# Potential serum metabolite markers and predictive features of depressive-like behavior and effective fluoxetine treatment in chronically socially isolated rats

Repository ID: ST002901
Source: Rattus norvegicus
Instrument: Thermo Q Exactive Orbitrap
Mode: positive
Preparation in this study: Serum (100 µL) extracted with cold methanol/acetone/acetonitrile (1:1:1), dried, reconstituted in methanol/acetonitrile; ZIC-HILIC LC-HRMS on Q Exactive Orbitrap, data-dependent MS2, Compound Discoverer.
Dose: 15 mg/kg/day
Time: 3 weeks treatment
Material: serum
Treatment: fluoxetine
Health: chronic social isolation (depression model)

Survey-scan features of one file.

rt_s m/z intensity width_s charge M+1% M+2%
383 440.336 4.2e4 26 - - -
383 214.143 4.0e4 20 - - -
383 460.237 3.3e4 13 - - -
386 314.232 1.5e6 13 1 19 -
386 211.069 1.1e6 17 1 12 -
386 191.062 3.8e5 17 - - -
386 141.010 2.5e5 13 - - -
386 160.097 1.5e5 17 - - -
386 125.107 1.3e5 20 - - -
386 193.059 1.1e5 13 - - -
386 128.062 9.0e4 33 - - -
386 143.007 8.5e4 17 - - -
386 108.081 6.8e4 30 - - -
386 300.216 5.2e4 16 - - -
386 110.060 5.0e4 60 - - -
390 516.298 1.1e6 13 1 25 -
390 498.287 2.0e5 13 - - -
390 175.086 1.9e5 20 - - -
390 538.280 1.7e5 13 - - -
390 462.266 1.3e5 13 - - -
390 210.087 1.2e5 23 - - -
390 809.444 9.5e4 13 - - -
390 186.185 7.7e4 17 - - -
390 254.081 3.8e4 20 - - -
390 744.549 3.3e4 23 - - -
390 210.149 3.2e4 20 - - -
393 238.062 9.4e5 13 1 11 28
393 358.185 2.0e5 13 - - -
393 97.076 1.6e5 20 - - -
393 157.060 1.3e5 10 - - -
393 158.154 1.2e5 16 - - -
393 83.080 8.2e4 30 - - -
393 111.055 8.0e4 30 - - -
396 102.066 1.4e6 70 - - -
396 436.159 7.8e5 10 - - -
396 142.122 4.5e5 13 - - -
396 128.070 3.6e5 13 - - -
396 64.016 3.6e5 30 - - -
396 270.088 3.3e5 13 - - -
396 206.048 2.2e5 13 - - -
396 218.138 1.9e5 13 - - -
396 312.216 1.8e5 20 - - -
396 220.081 1.7e5 16 - - -
396 163.030 1.6e5 43 - - -
396 236.083 1.4e5 30 - - -
396 220.063 1.3e5 16 - - -
396 351.016 1.2e5 13 - - -
396 312.110 1.1e5 16 - - -
396 172.096 1.1e5 20 - - -
396 210.055 9.8e4 23 - - -
396 289.154 9.6e4 26 - - -
396 179.025 8.8e4 16 - - -
396 328.320 8.8e4 20 - - -
396 165.028 5.9e4 17 - - -
396 245.062 4.7e4 16 - - -
396 146.081 4.3e4 20 - - -
396 254.174 4.3e4 26 - - -
396 316.211 4.0e4 23 - - -
396 285.334 3.3e4 80 - - -
396 101.072 2.8e4 76 - - -
399 177.046 9.9e5 16 1 15 34
399 224.094 9.5e5 13 - - -
399 166.086 9.4e5 16 1 9 4
399 120.081 8.6e5 16 1 9 -
399 116.070 8.1e5 56 1 6 -
399 205.041 7.1e5 16 1 13 24
399 166.053 6.9e5 16 - - -
399 200.164 5.8e5 23 1 12 -
399 151.031 4.5e5 16 - - -
399 223.052 4.3e5 23 - - -
399 456.331 4.3e5 13 - - -
399 138.995 3.8e5 36 - - -
399 222.067 2.8e5 16 - - -
399 142.077 2.5e5 16 1 16 -
399 115.054 2.5e5 20 - - -
399 435.205 2.4e5 20 1 35 -
399 127.012 2.3e5 36 - - -
399 182.081 1.8e5 13 - - -
399 167.056 1.8e5 13 - - -
399 358.112 1.8e5 13 - - -
399 83.051 1.6e5 16 - - -
399 141.070 1.6e5 16 - - -
399 153.028 1.5e5 20 - - -
399 139.988 1.4e5 20 - - -
399 122.027 1.4e5 20 - - -
399 225.049 1.4e5 23 - - -
399 213.982 1.4e5 20 - - -
399 176.113 1.3e5 16 - - -
399 172.956 1.3e5 16 - - -
399 140.070 1.2e5 10 - - -
399 126.022 1.1e5 13 - - -
399 116.062 1.0e5 20 - - -
399 129.104 1.0e5 13 - - -
399 117.070 9.8e4 16 - - -
399 162.076 9.4e4 16 - - -
399 184.985 8.4e4 33 - - -
399 167.045 8.3e4 36 - - -
399 140.991 8.0e4 13 - - -
399 152.026 7.8e4 36 - - -
399 144.080 7.6e4 20 - - -
